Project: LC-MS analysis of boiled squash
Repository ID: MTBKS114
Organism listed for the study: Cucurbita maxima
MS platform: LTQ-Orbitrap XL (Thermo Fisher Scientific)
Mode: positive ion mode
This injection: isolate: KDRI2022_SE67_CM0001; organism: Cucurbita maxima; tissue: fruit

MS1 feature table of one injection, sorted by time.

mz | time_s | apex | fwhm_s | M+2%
240.086 | 753 | 2.4e5 | 7 | -
476.216 | 753 | 1.5e5 | 10 | -
263.196 | 753 | 8.4e4 | 7 | -
599.323 | 753 | 7.2e4 | 4 | -
508.202 | 754 | 2.0e5 | 7 | -
526.195 | 754 | 1.2e5 | 7 | -
532.312 | 754 | 9.5e4 | 13 | -
313.176 | 754 | 7.8e4 | 9 | -
319.150 | 756 | 2.0e5 | 12 | -
369.129 | 756 | 1.9e5 | 10 | -
582.291 | 756 | 1.7e5 | 6 | -
383.206 | 756 | 1.0e5 | 16 | -
136.076 | 757 | 6.2e5 | 9 | -
307.186 | 757 | 3.6e5 | 6 | -
319.161 | 757 | 1.4e5 | 7 | -
1078.404 | 757 | 1.2e5 | 9 | -
241.118 | 757 | 7.9e4 | 6 | -
190.107 | 757 | 7.8e4 | 7 | -
188.055 | 759 | 2.3e5 | 16 | -
294.155 | 760 | 2.9e5 | 16 | -
308.135 | 760 | 1.7e5 | 9 | -
181.097 | 760 | 1.0e5 | 9 | -
194.067 | 760 | 9.2e4 | 7 | -
165.050 | 760 | 8.5e4 | 6 | -
696.234 | 762 | 1.9e5 | 9 | -
506.187 | 762 | 8.3e4 | 20 | -
233.113 | 762 | 7.6e4 | 13 | -
363.155 | 763 | 3.6e5 | 7 | -
183.078 | 763 | 2.1e5 | 4 | -
610.212 | 763 | 1.0e5 | 16 | -
147.044 | 763 | 7.5e4 | 6 | -
552.229 | 763 | 7.4e4 | 16 | -
446.152 | 765 | 6.1e5 | 9 | -
698.251 | 765 | 2.7e5 | 9 | -
443.112 | 765 | 9.1e4 | 6 | -
868.272 | 765 | 8.8e4 | 9 | -
189.123 | 765 | 8.6e4 | 10 | -
182.090 | 766 | 1.1e5 | 13 | -
526.189 | 766 | 9.9e4 | 6 | -
262.038 | 768 | 2.8e5 | 16 | -
